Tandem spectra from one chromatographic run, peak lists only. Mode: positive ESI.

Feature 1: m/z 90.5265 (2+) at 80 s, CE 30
56.9657 999
58.5054 92
63.0087 12
65.0395 12
67.5108 193
70.0133 41
71.0300 11
72.0816 44
72.9379 140
73.0485 53
76.5160 45
79.0187 120
88.0239 50
113.9638 12

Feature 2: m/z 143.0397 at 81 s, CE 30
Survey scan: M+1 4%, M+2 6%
55.0552 17
56.9432 42
57.9436 17
60.0453 23
60.9874 442
72.9380 42
73.0659 11
73.9384 13
78.9978 190
83.0866 14
84.9387 10
84.9604 559
97.0083 63
97.0654 11
97.1021 12
101.9502 15
102.0136 376
102.9710 14
114.9674 11
120.0239 999

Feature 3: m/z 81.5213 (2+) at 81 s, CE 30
53.0394 176
53.1913 33
56.9656 538
60.9585 57
63.0072 223
65.9944 585
71.0299 310
73.2112 45
77.8532 34
79.0549 999
100.0649 39
108.5134 37
144.5380 54

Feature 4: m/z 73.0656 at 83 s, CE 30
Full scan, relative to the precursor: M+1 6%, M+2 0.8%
53.0031 44
55.0188 42
55.0552 153
58.2269 13
67.7863 14
73.0656 999

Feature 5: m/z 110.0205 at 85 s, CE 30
67.0551 52
68.9831 41
69.0709 13
71.9410 11
72.9379 70
74.9983 12
77.9995 196
87.0047 999
96.0099 46

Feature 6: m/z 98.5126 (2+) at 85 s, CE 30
55.0551 38
56.9431 28
56.9657 96
65.9931 25
71.0499 23
71.9410 50
72.9379 201
74.9984 71
77.5011 31
77.9995 204
79.0549 131
81.0706 426
86.5062 88
87.0047 824
87.5059 47
96.0100 32
108.9587 69
112.9671 129
113.9641 999
114.9656 28
131.9743 190
164.9387 21

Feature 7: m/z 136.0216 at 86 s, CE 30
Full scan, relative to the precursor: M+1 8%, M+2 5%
109.0111 21
136.0217 999

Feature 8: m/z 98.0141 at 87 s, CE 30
55.9352 16
56.9432 36
56.9657 93
65.9931 16
71.9411 67
72.9379 231
74.9984 116
77.9995 200
79.0548 10
81.0708 37
84.0034 16
86.0074 45
87.0047 999
89.9407 15
90.9483 28
96.0100 49

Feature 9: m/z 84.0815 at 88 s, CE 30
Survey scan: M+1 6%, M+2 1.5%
55.0552 227
56.9657 724
56.9725 167
60.9964 149
62.9161 112
71.9528 999
72.0288 910

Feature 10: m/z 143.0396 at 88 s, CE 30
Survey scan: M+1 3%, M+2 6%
55.0551 37
56.9431 30
57.9436 12
60.0454 20
60.9874 419
72.9381 38
73.9386 14
78.9979 191
83.0865 30
84.9604 613
97.0083 73
97.1019 16
102.0136 348
120.0240 999

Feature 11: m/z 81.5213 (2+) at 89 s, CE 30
53.0031 38
53.0395 110
56.9657 485
58.5054 40
60.0445 39
62.0247 57
63.0073 272
64.0151 47
65.9944 933
67.5105 50
71.0299 244
79.0550 999
93.1731 41
105.2421 47

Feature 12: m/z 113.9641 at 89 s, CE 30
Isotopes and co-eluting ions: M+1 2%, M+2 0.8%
69.0708 48
71.9411 17
72.9380 999
79.0550 62
90.9485 16
96.0813 45
113.9642 63

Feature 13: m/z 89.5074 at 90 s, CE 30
56.9657 67
71.9412 11
72.0452 999
72.0815 40
72.9381 63
73.0485 38
74.9984 11
79.0186 10
87.0048 58

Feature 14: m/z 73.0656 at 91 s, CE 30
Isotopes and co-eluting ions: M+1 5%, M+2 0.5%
51.7689 12
53.0030 90
53.1578 15
55.0188 20
55.0552 137
73.0656 999

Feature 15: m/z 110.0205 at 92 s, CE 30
67.0550 30
68.9830 30
71.9410 11
72.9379 50
74.9984 28
77.9995 207
87.0047 999
96.0100 30

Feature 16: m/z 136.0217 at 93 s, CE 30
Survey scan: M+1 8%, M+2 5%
109.0112 18
136.0218 999

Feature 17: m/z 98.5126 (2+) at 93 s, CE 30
55.0551 31
56.9432 12
56.9658 102
65.9932 28
71.9411 52
72.9380 206
74.9984 63
77.5013 27
77.9996 202
79.0550 99
81.0707 317
86.5063 102
87.0048 819
87.5062 35
90.9484 12
96.0103 37
108.9587 51
112.9674 118
113.9642 999
114.9661 24
131.9746 179

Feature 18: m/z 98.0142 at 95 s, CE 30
56.9430 27
56.9657 103
65.9932 10
71.9410 65
72.9379 229
74.9983 106
77.9995 232
81.0705 31
84.0035 23
86.0071 19
87.0047 999
90.9484 21
96.0099 36

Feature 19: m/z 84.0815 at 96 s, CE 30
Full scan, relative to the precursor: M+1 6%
53.0030 130
55.0552 243
56.9657 510
71.9527 720
72.0288 999
81.0336 110
84.0816 128

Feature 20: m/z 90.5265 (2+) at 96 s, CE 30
56.9657 999
58.5055 87
65.0395 14
67.5107 122
70.0134 39
71.0299 11
72.0815 40
72.9379 71
73.0485 54
76.5160 37
79.0186 105
88.0238 16
113.9642 18
164.9251 13

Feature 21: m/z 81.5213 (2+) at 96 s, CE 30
51.1692 30
53.0395 199
56.9656 659
58.5055 76
58.7192 33
59.5219 54
60.9585 79
62.2929 34
63.0073 340
64.0151 52
65.9943 804
66.7971 36
67.5108 49
71.0298 328
79.0550 999
100.2953 45
109.6857 39
112.5214 38
123.3904 36

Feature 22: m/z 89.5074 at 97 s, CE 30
56.9658 80
71.9412 14
72.0452 999
72.0817 49
72.9380 91
73.0486 36
74.9983 11
77.9996 11
87.0048 65

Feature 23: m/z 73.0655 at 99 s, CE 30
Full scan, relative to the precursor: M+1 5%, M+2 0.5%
53.0031 94
55.0186 26
55.0551 142
59.5220 25
60.5085 17
67.1974 18
73.0656 999

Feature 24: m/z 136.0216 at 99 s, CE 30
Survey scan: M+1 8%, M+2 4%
109.0112 18
136.0218 999

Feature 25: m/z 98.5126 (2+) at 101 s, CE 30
55.0552 26
56.9433 13
56.9657 86
57.0345 12
65.9932 25
71.9410 42
72.9379 205
74.9984 85
77.9995 187
79.0551 77
81.0706 231
86.5063 91
87.0047 841
87.5062 50
90.9486 13
96.0099 43
108.9588 65
111.9688 13
112.9672 124
113.9641 999
114.9662 32
131.9745 182

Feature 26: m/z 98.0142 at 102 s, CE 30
56.9430 23
56.9657 100
65.9931 27
71.9411 69
72.9379 224
74.9984 122
77.9995 259
81.0705 18
86.0073 30
87.0047 999
89.9406 17
90.9483 29
96.0100 28

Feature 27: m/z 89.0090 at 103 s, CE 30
56.9657 39
71.9411 15
72.0452 999
72.9381 53
74.9983 17
77.9995 15
87.0047 48

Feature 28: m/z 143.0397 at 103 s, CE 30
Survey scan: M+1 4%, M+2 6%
55.0551 17
56.9430 28
60.0453 13
60.9874 442
72.9378 11
78.9978 169
84.9604 445
97.0084 65
101.9504 11
102.0136 428
120.0240 999

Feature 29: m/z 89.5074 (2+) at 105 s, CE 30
56.9657 79
71.9411 12
72.0452 999
72.0816 40
72.9380 63
73.0485 39
74.9985 30
87.0047 64
108.9588 24
112.9671 14
113.9641 159
131.9745 33

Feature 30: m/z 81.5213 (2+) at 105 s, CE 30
50.1447 29
51.0327 32
53.0395 102
56.1331 33
56.9657 671
58.5052 55
59.5219 81
61.7934 30
62.0249 40
63.0073 175
65.7878 32
65.9945 639
67.5107 156
68.1208 40
71.0300 298
76.5156 37
79.0550 999

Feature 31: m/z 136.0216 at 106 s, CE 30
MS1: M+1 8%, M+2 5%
109.0111 23
136.0218 999

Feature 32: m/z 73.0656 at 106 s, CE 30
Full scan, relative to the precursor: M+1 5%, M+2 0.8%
53.0032 75
55.0551 101
55.4508 15
57.0345 20
67.3015 16
73.0657 999

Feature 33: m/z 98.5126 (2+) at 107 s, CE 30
55.0551 25
55.9353 11
56.9432 11
56.9657 109
71.9411 49
72.9380 195
74.9983 82
77.5012 13
77.9995 157
79.0549 68
81.0706 233
86.5062 88
87.0047 793
87.5059 41
89.9407 10
90.9485 22
96.0102 29
108.9588 62
112.9673 139
113.9641 999
114.9655 28
131.9745 183

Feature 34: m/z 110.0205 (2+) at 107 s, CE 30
67.0551 13
71.9410 18
72.9379 56
74.9984 31
77.5010 29
77.9995 217
78.5009 12
79.0186 16
86.5063 111
87.0047 999
87.5065 46
88.0055 10
90.9483 11
96.0099 38
98.5126 18
112.9672 81
113.9641 655
114.9663 18
131.9745 173

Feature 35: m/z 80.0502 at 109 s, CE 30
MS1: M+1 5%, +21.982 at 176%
53.0394 20
56.9657 21
61.0116 68
62.0148 16
62.0193 9
63.9986 212
64.9980 8
65.0019 24
65.9943 24
80.0502 999

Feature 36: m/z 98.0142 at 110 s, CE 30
55.9354 15
56.9430 23
56.9657 123
65.9930 29
71.9410 70
72.9379 229
74.9984 86
77.9995 234
81.0706 23
86.0072 38
87.0047 999
90.9483 26
96.0098 37

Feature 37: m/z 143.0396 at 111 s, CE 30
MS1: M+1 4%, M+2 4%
56.9432 13
60.9874 484
72.9380 11
78.9978 201
84.9604 423
97.0083 73
102.0136 511
120.0240 999

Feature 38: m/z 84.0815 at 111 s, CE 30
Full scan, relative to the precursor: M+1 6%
53.0032 156
55.0552 173
55.0836 134
56.9658 684
71.9528 839
72.0288 999
84.0819 148

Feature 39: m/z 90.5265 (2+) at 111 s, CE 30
56.9657 999
58.5056 65
67.5107 170
70.0135 36
72.0816 43
72.9379 44
73.0484 47
76.5161 52
79.0187 126
88.0240 12
113.9645 11
164.9317 12

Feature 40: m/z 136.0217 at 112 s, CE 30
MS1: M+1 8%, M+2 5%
109.0112 19
136.0218 999

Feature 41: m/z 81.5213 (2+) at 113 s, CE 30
53.0030 44
53.0395 102
54.7716 47
56.9657 688
57.6047 36
59.5220 66
61.9632 40
63.0074 380
65.9944 999
67.2717 39
67.5108 60
69.7694 38
71.0299 444
79.0550 803
100.4918 46
112.7720 38
119.5290 54
125.0851 55
128.2565 45
129.9256 44
150.0056 51
161.7399 46

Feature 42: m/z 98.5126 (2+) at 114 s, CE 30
55.0551 13
56.9431 10
56.9657 103
71.0501 11
71.9411 42
72.9379 202
74.9984 61
77.5012 24
77.9996 161
79.0551 69
81.0707 187
86.5063 119
87.0048 826
87.5061 51
90.9485 25
96.0098 46
108.9588 60
112.9672 133
113.9642 999
114.9653 26
131.9745 208

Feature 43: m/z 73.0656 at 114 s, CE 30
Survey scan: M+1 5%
50.0365 16
53.0030 92
55.0187 18
55.0551 103
56.2013 17
64.6207 19
73.0656 999

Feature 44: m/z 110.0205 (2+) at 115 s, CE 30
71.9411 18
72.9379 52
74.9984 33
77.5011 30
77.9995 242
78.5010 11
79.0186 11
86.5063 98
87.0047 999
87.0264 12
87.5062 61
96.0100 30
98.5127 24
112.9672 81
113.9641 684
114.9661 17
131.9745 176

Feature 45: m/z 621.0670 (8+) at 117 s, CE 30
618.9420 437
619.0670 999
619.1923 762
619.3163 845
619.4422 497
655.5507 334
655.7452 645
655.9427 568
656.1466 664
656.3484 369
657.9362 359
661.1470 357
661.3448 622
661.5465 788
661.7450 497
694.7822 410
694.9279 666
695.0703 882
695.2103 375
695.3517 463
778.3801 417
778.8832 370

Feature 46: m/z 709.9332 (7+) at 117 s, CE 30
655.5469 225
655.7473 408
655.9492 382
656.1476 227
661.3436 557
661.5482 484
661.7464 330
707.2180 522
707.3600 381
707.5023 539
707.6464 561
707.7895 271
709.9323 999
807.5763 243
807.7449 294
810.2430 277
810.4125 611
810.5791 835
810.7444 623
810.9119 546
811.0801 273
831.4048 363

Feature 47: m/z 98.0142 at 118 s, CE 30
56.9431 19
56.9657 153
65.9932 23
71.9410 58
72.9379 225
74.9983 104
77.9995 234
86.0072 45
87.0047 999
90.9484 26
96.0100 40

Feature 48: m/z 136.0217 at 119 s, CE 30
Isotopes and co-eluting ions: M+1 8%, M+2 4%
109.0110 8
136.0217 999

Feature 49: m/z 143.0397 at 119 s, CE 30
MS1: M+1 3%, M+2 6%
55.0552 10
60.0453 19
60.9874 452
72.9381 15
78.9978 157
84.9604 403
97.0080 61
102.0136 501
102.9708 11
120.0240 999

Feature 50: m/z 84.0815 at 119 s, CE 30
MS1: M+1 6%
53.0031 171
56.9657 497
63.0236 216
63.0481 170
71.9526 999
72.0286 852

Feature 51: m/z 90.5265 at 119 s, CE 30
56.9656 999
65.0395 17
70.0135 36
72.0816 17
72.9379 17
73.0487 40
79.0186 100

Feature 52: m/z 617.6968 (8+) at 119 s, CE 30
569.2579 464
645.3461 190
657.0208 328
657.1896 331
657.3505 395
675.8669 249
676.0352 354
676.2021 325
687.3613 191
689.6435 206
689.7891 573
689.9321 999
690.0737 602
690.2181 496
690.3623 391
706.7111 143
706.8766 387
707.0508 354
707.2104 397
707.3819 186
764.4059 189
788.4212 146

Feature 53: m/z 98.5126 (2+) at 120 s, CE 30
55.0551 12
56.9657 112
65.9931 23
71.9411 36
72.9380 194
74.9985 87
77.5012 36
77.9996 140
79.0551 63
81.0707 186
86.5063 95
87.0048 860
87.5064 45
90.9483 16
96.0101 29
108.9587 58
112.9671 120
113.9641 999
114.9657 28
130.9776 10
131.9744 195
164.9342 13

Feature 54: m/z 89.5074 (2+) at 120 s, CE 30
56.9657 72
72.0452 999
72.0817 15
72.9380 82
73.0485 45
74.9984 14
79.0188 13
84.0035 10
86.5063 12
87.0047 63
113.9641 182
131.9746 31
164.9333 10

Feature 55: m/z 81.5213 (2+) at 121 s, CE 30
53.0395 117
53.1365 43
56.9657 891
58.5054 84
59.5218 42
62.9905 42
63.0073 220
65.9943 769
67.5108 89
70.6671 40
71.0299 286
79.0550 999
85.6572 42
87.8406 48
158.6614 45

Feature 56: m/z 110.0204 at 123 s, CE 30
71.9408 13
72.9378 62
74.9984 31
77.9995 234
87.0047 999
96.0099 37

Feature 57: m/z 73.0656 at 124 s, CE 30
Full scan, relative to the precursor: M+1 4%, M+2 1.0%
53.0032 26
55.0553 100
60.2451 20
73.0656 999

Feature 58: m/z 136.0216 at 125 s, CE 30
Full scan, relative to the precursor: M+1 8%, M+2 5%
109.0113 21
136.0217 999

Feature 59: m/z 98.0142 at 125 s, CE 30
56.9657 130
65.9931 24
70.9424 10
71.9301 11
71.9412 52
72.9380 196
74.9984 106
77.9995 211
81.0705 12
86.0071 27
87.0047 999
90.9484 32
96.0098 29

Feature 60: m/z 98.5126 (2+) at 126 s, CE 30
55.0551 25
55.9353 12
56.9431 12
56.9657 113
71.9411 44
72.9379 211
74.9984 45
77.5012 12
77.9995 169
79.0550 41
81.0707 168
86.5063 85
87.0047 788
87.5068 44
96.0100 42
108.9589 67
112.9672 112
113.9641 999
114.9662 30
131.9745 174
164.9396 11

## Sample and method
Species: Homo sapiens
MS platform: Thermo Q Exactive Orbitrap
Strain: 5637 bladder cancer cell line
Method: positive mode, reversed phase
Time: 24 h
Treatment: normoxia (control)
Material: cultured cells
This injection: sample source: 5637 cells
Title: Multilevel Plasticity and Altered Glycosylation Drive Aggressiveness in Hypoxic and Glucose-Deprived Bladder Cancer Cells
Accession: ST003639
